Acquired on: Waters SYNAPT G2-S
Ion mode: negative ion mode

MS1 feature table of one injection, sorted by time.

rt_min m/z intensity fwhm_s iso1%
14.91 218.007 1.6e2 3 -
14.92 82.955 1.6e2 3 -
14.95 116.973 1.4e2 4 -
14.96 173.014 1.2e2 1 -
15.03 232.977 9.0e1 2 -
15.03 218.007 1.6e2 3 -
15.04 183.066 1.5e2 5 -
15.07 232.923 1.1e2 3 -
15.10 284.266 1.2e2 2 -
15.11 232.923 1.2e2 1 -
15.12 218.006 1.4e2 2 -
15.13 223.028 1.2e2 2 -
15.14 284.266 1.0e2 2 -
15.16 59.014 1.4e2 1 -
15.26 284.267 1.3e2 2 -
15.29 174.992 1.4e2 2 -
15.29 183.066 1.2e2 1 -
15.29 218.007 1.5e2 2 -
15.35 232.924 1.7e2 3 -
15.46 94.925 9.5e1 2 -
15.48 232.925 1.2e2 4 -
15.49 82.954 1.7e2 5 -
15.51 145.051 1.0e2 2 -
15.54 218.007 1.7e2 2 -
15.54 59.013 7.5e1 2 -
15.54 223.029 1.0e2 1 -
15.61 284.269 8.1e1 4 -
15.61 232.926 1.7e2 1 -
15.64 218.007 1.7e2 2 -
15.67 59.013 1.6e2 6 -
15.69 218.008 1.6e2 2 -
15.69 232.924 1.6e2 2 -
15.70 201.024 8.1e1 1 -
15.70 183.066 1.5e2 3 -
15.71 82.954 1.5e2 1 -
15.71 223.028 1.4e2 1 -
15.74 171.138 1.5e2 2 -
15.77 183.066 1.5e2 2 -
15.78 174.992 1.2e2 1 -
15.79 201.025 1.4e2 2 -
15.79 116.973 1.6e2 1 -
15.83 171.141 1.7e2 2 -
15.84 201.026 1.5e2 2 -
15.91 201.027 9.1e1 3 -
15.91 82.955 1.6e2 5 -
15.91 59.014 1.3e2 4 -
15.92 178.052 1.1e2 1 -
15.94 173.013 7.3e1 2 -
15.95 218.006 1.7e2 2 -
15.95 232.925 1.5e2 2 -
15.95 154.948 1.4e2 3 -
15.96 183.068 1.2e2 2 -
15.97 82.954 1.3e2 2 -
15.98 178.051 1.2e2 2 -
15.99 59.014 1.6e2 3 -
16.01 201.026 9.9e1 2 -
16.01 256.240 9.4e1 2 -
16.01 223.029 1.6e2 3 -
16.02 208.936 1.3e2 1 -
16.03 183.068 1.1e2 1 -
16.03 174.993 1.2e2 3 -
16.05 96.970 9.6e1 2 -
16.06 218.006 1.2e2 2 -
16.07 116.973 1.1e2 5 -
16.11 223.028 9.6e1 2 -
16.12 145.051 1.2e2 2 -
16.12 173.013 9.6e1 3 -
16.14 220.999 7.7e1 2 -
16.14 270.245 1.7e2 2 -
16.15 59.014 7.8e1 2 -
16.17 183.066 1.6e2 9 -
16.18 59.014 1.6e2 1 -
16.19 96.969 1.2e2 2 -
16.20 145.051 7.7e1 1 -
16.23 232.925 1.0e2 1 -
16.23 223.030 1.4e2 2 -
16.24 773.477 5.2e1 1 -
16.24 96.971 1.0e2 1 -
16.25 329.127 7.7e1 2 -
16.25 116.972 1.1e2 1 -
16.25 178.051 7.2e1 1 -
16.27 173.014 9.3e1 2 -
16.28 270.244 1.6e2 7 -
16.28 173.144 1.2e2 4 -
16.29 232.925 1.2e2 3 -
16.34 329.128 1.1e2 3 -
16.37 329.130 1.2e2 3 -
16.40 223.030 1.6e2 3 -
16.40 201.028 1.3e2 3 -
16.43 256.239 7.1e1 1 -
16.44 253.143 1.4e2 3 -
16.46 223.029 1.6e2 3 -
16.46 183.066 1.6e2 4 -
16.49 253.146 1.1e2 2 -
16.49 59.014 1.5e2 3 -
16.51 253.142 9.1e1 3 -
16.51 208.934 1.2e2 4 -
16.55 232.925 1.4e2 2 -
16.57 173.013 1.1e2 2 -
16.64 174.993 1.6e2 2 -
16.64 172.143 1.4e2 4 -
16.64 116.972 1.4e2 6 -
16.65 232.925 1.0e2 1 -
16.66 183.067 1.5e2 2 -
16.66 218.006 1.1e2 3 -
16.69 183.068 1.3e2 2 -
16.70 284.267 1.6e2 2 -
16.74 173.014 1.0e2 3 -
16.79 201.026 1.6e2 5 -
16.79 116.973 1.5e2 2 -
16.80 173.013 8.9e1 2 -
16.81 59.014 1.5e2 2 -
16.82 232.926 1.7e2 9 -
16.87 84.951 9.8e1 2 -
16.88 284.270 1.3e2 4 -
16.88 173.015 1.1e2 2 -
16.89 232.925 1.6e2 8 -
16.92 208.936 8.1e1 1 -
16.95 223.030 1.1e2 3 -
16.96 218.006 1.3e2 3 -
17.02 92.929 1.7e2 1 -
17.04 183.064 9.2e1 1 -
17.04 223.029 9.5e1 3 -
17.05 94.925 8.4e1 1 -
17.07 232.976 1.0e2 1 -
17.08 59.014 1.5e2 1 -
17.11 171.139 1.6e2 2 -
17.13 232.925 1.5e2 2 -
17.14 201.026 6.9e1 1 -
17.15 208.934 8.8e1 2 -
17.17 232.976 1.1e2 2 -
17.18 218.007 1.5e2 3 -
17.18 59.014 1.7e2 5 -
17.22 201.025 1.0e2 3 -
17.24 223.028 1.2e2 2 -
17.26 284.268 1.4e2 2 -
17.26 174.992 1.1e2 3 -
17.29 183.066 1.1e2 3 -
17.34 59.013 1.4e2 2 -
17.34 218.005 1.7e2 2 -
17.40 284.267 1.5e2 4 -
17.44 59.013 1.5e2 3 -
17.44 218.009 1.4e2 2 -
17.51 59.013 1.4e2 1 -
17.51 223.026 1.0e2 1 -
17.52 218.006 1.5e2 4 -
17.53 232.923 1.2e2 2 -
17.53 84.951 7.4e1 2 -
17.54 116.973 1.7e2 3 -
17.56 218.006 1.3e2 2 -
17.56 284.266 1.2e2 3 -
17.57 183.065 1.6e2 3 -
17.57 232.976 1.4e2 2 -
17.59 201.026 1.4e2 2 -
17.59 218.004 1.1e2 2 -
17.59 82.954 1.6e2 2 -
17.62 174.992 1.2e2 2 -
17.66 232.976 1.0e2 2 -
17.73 116.972 1.5e2 2 -
17.74 183.067 8.4e1 1 -
17.76 201.026 1.3e2 2 -
17.77 145.050 7.4e1 2 -
17.79 232.974 1.3e2 4 -
17.81 232.924 1.7e2 2 -
17.81 218.006 1.4e2 2 -
17.87 174.993 1.6e2 3 -
17.88 218.007 1.7e2 3 -
17.89 59.014 1.6e2 5 -
17.91 116.973 1.7e2 3 -
17.91 223.028 1.7e2 1 -
17.97 232.927 1.6e2 1 -
18.01 218.007 1.7e2 3 -
18.01 154.948 1.7e2 3 -
18.01 232.975 1.3e2 3 -
18.04 59.014 9.6e1 1 -
18.05 284.267 1.4e2 3 -
18.05 145.051 1.4e2 1 -
18.05 218.007 1.0e2 2 -
18.10 183.068 1.0e2 3 -
18.13 232.927 1.3e2 2 -
18.15 218.007 1.6e2 1 -
18.17 201.025 1.3e2 2 -
18.18 208.935 7.2e1 2 -
18.24 201.026 1.1e2 4 -
18.25 218.007 1.6e2 5 -
18.25 145.050 1.1e2 2 -
18.27 232.925 1.4e2 6 -
18.27 178.052 1.4e2 2 -
18.27 174.993 9.6e1 2 -
18.31 201.027 1.4e2 3 -
18.33 232.977 1.4e2 1 -
18.34 232.925 1.5e2 3 -
18.35 59.014 1.3e2 3 -
18.36 147.067 8.8e1 1 -
18.36 82.954 1.3e2 7 -
18.37 183.066 1.2e2 2 -
18.40 173.014 1.2e2 2 -
18.42 218.006 1.8e2 2 -
18.42 82.954 1.6e2 3 -
18.42 201.026 1.5e2 1 -
18.43 59.013 1.6e2 2 -
18.45 183.067 1.3e2 2 -
18.46 232.925 1.4e2 2 -
18.50 232.978 8.9e1 2 -
18.50 174.994 1.3e2 3 -
18.57 232.976 1.3e2 2 -
18.62 183.066 8.5e1 2 -
18.63 223.028 1.5e2 5 -
18.66 145.051 7.7e1 1 -
18.71 82.955 1.6e2 2 -
18.77 218.008 1.1e2 4 -
18.77 84.951 1.1e2 5 -
18.78 59.014 1.6e2 3 -
18.81 145.051 9.6e1 3 -
18.82 84.951 9.9e1 5 -
18.83 284.268 1.3e2 1 -
18.87 157.122 7.4e1 1 -
18.88 59.014 1.6e2 5 -
18.88 173.013 9.8e1 4 -
18.92 218.008 1.4e2 3 -
18.97 116.972 1.1e2 3 -
18.98 174.992 1.1e2 5 -
18.99 173.014 8.5e1 5 -
18.99 232.924 1.7e2 2 -
19.00 218.006 1.5e2 3 -
19.04 284.270 9.3e1 1 -
19.05 178.052 1.0e2 3 -
19.05 256.235 6.4e1 2 -
19.06 59.013 1.1e2 1 -
19.08 223.029 1.2e2 2 -
19.09 232.975 1.3e2 1 -
19.12 232.975 8.1e1 2 -
19.14 173.013 9.3e1 2 -
19.14 183.064 1.3e2 1 -
19.14 256.238 1.2e2 1 -
19.14 169.000 9.3e1 1 -
19.16 218.007 1.4e2 5 -
19.19 183.066 1.3e2 2 -
19.20 201.025 1.6e2 3 -
19.20 232.927 1.4e2 4 -
19.21 232.922 1.6e2 4 -
19.21 85.029 6.6e1 2 -
19.24 218.006 1.5e2 2 -
19.25 223.029 1.2e2 2 -
19.25 173.013 8.2e1 2 -
19.28 173.012 1.5e2 2 -
19.30 59.014 1.7e2 3 -
19.32 92.928 1.4e2 2 -
19.32 208.935 1.2e2 2 -
19.34 82.954 1.5e2 2 -
19.35 223.028 1.7e2 4 -
19.35 232.973 9.5e1 4 -
19.37 116.972 1.2e2 1 -
19.37 218.006 1.6e2 3 -
19.41 82.953 1.5e2 3 -
19.41 183.067 9.5e1 4 -
19.43 174.991 6.0e1 1 -
19.43 173.012 1.2e2 1 -
19.43 232.925 1.7e2 1 -
19.44 223.029 1.7e2 1 -
19.46 154.947 1.5e2 3 -
19.47 116.972 1.6e2 4 -
19.48 232.976 8.5e1 2 -
19.49 223.026 1.3e2 2 -
19.49 59.014 1.5e2 6 -
19.53 116.973 1.2e2 2 -
19.54 174.992 1.3e2 1 -
19.59 59.013 1.5e2 2 -
19.63 174.993 1.4e2 3 -
19.64 59.013 1.7e2 2 -
19.64 173.014 1.2e2 3 -
19.65 84.951 1.2e2 2 -
19.70 201.025 1.0e2 1 -
19.71 92.928 1.7e2 2 -
19.71 116.972 1.6e2 4 -
19.71 255.236 1.3e2 2 -
19.72 173.015 6.6e1 1 -
19.76 223.028 1.3e2 4 -
19.76 218.006 1.4e2 8 -
19.77 59.013 1.7e2 3 -
19.78 284.268 9.6e1 2 -
19.80 59.014 1.4e2 1 -
19.82 284.268 8.8e1 2 -
19.87 232.925 1.6e2 5 -
19.88 208.935 9.7e1 2 -
19.91 174.994 1.3e2 3 -
19.92 223.029 1.1e2 2 -
19.93 183.066 8.7e1 2 -
19.97 232.977 1.4e2 2 -
20.01 218.007 1.5e2 3 -
20.04 92.927 6.9e1 4 -
20.10 223.027 1.4e2 1 -
20.10 171.140 1.0e2 2 -
20.14 232.924 1.2e2 3 -
20.14 218.006 1.4e2 2 -
20.17 223.028 1.5e2 3 -
20.17 59.013 7.6e1 1 -
20.19 59.014 1.6e2 1 -
20.22 201.026 9.9e1 2 -
20.24 223.029 1.3e2 4 -
20.25 232.922 1.2e2 2 -
20.26 154.946 1.6e2 3 -
20.27 116.971 8.8e1 3 -
20.30 255.235 1.5e2 2 -
20.31 59.014 1.5e2 2 -
20.35 183.066 1.6e2 1 -
20.37 147.066 6.3e1 1 -
20.37 232.926 1.3e2 2 -
20.37 116.973 1.2e2 1 -
20.41 173.014 1.4e2 2 -
20.45 59.014 1.6e2 3 -
20.46 223.028 1.7e2 3 -
20.51 218.006 1.7e2 3 -
20.52 232.925 1.3e2 2 -
20.52 84.952 1.2e2 3 -
20.61 116.972 1.4e2 2 -
20.62 232.977 1.0e2 1 -
20.65 218.009 1.7e2 4 -
20.66 174.993 1.2e2 2 -
20.71 232.974 1.4e2 4 -
20.75 116.973 1.6e2 4 -
20.76 255.231 1.5e2 2 -
20.76 84.952 8.1e1 2 -
20.77 218.006 1.3e2 3 -
20.78 232.925 1.1e2 3 -
20.81 116.972 1.5e2 3 -
20.83 183.068 1.4e2 2 -
20.85 201.027 1.3e2 3 -
20.85 232.926 1.6e2 4 -
20.89 218.009 1.6e2 2 -
20.90 174.994 8.8e1 1 -
20.90 145.050 1.4e2 2 -
20.91 183.068 1.5e2 5 -
20.91 208.934 6.8e1 2 -
20.96 232.925 1.2e2 1 -
20.98 232.975 1.6e2 2 -
20.99 208.935 7.1e1 3 -
21.01 201.027 9.2e1 2 -
21.02 218.008 1.6e2 3 -
21.07 174.993 1.2e2 2 -
21.08 173.014 9.9e1 2 -
21.10 218.005 9.5e1 1 -
21.10 59.013 1.0e2 2 -
21.10 178.050 1.5e2 1 -
21.11 284.271 1.4e2 1 -
21.12 223.028 1.8e2 5 -
21.15 118.969 1.5e2 3 -
21.17 183.067 7.1e1 3 -
21.18 208.936 1.3e2 3 -
21.19 223.027 7.4e1 1 -
21.20 201.026 1.0e2 1 -
21.20 232.925 8.4e1 2 -
21.21 284.269 6.3e1 2 -
21.24 223.030 1.0e2 1 -
21.30 174.992 1.0e2 2 -
21.30 232.925 1.7e2 1 -
21.33 256.235 1.3e2 1 -
21.36 154.948 1.8e2 2 -
21.36 183.066 1.1e2 7 -
21.40 154.947 1.1e2 3 -
21.40 116.972 1.2e2 8 -
21.40 145.050 1.2e2 1 -
21.40 284.267 8.5e1 3 -
21.47 232.926 1.7e2 2 -
21.49 59.014 1.3e2 10 -
21.50 201.027 1.0e2 2 -
21.51 116.972 1.6e2 4 -
21.51 218.006 1.6e2 3 -
21.54 232.925 1.7e2 2 -
21.56 183.066 1.4e2 1 -
21.57 232.924 1.5e2 3 -
21.57 82.954 1.6e2 7 -
21.61 223.030 8.9e1 3 -
21.62 172.958 1.7e2 3 -
21.64 232.976 1.7e2 2 -
21.66 59.014 1.5e2 2 -
21.69 232.977 9.7e1 3 -
21.70 232.977 9.7e1 3 -
21.72 59.014 1.3e2 1 -
21.72 192.961 6.6e1 2 -
21.74 232.926 1.1e2 1 -
21.77 784.208 8.1e1 1 -
21.78 59.014 1.2e2 2 -
21.83 223.027 1.5e2 4 -
21.84 232.977 1.2e2 5 -
21.85 174.990 8.8e1 1 -
21.86 173.013 1.1e2 2 -
21.88 223.028 9.2e1 2 -
21.89 218.008 1.6e2 3 -
21.93 201.026 8.4e1 2 -
21.97 172.957 1.6e2 6 -
21.98 208.934 8.7e1 1 -
22.02 218.007 1.7e2 2 -
22.03 174.992 9.6e1 4 -
22.05 168.999 8.3e1 3 -
22.06 92.928 1.4e2 3 -
22.08 223.026 1.1e2 2 -
22.09 173.013 1.1e2 3 -
22.11 92.927 1.1e2 2 -
22.12 241.220 6.1e1 2 -
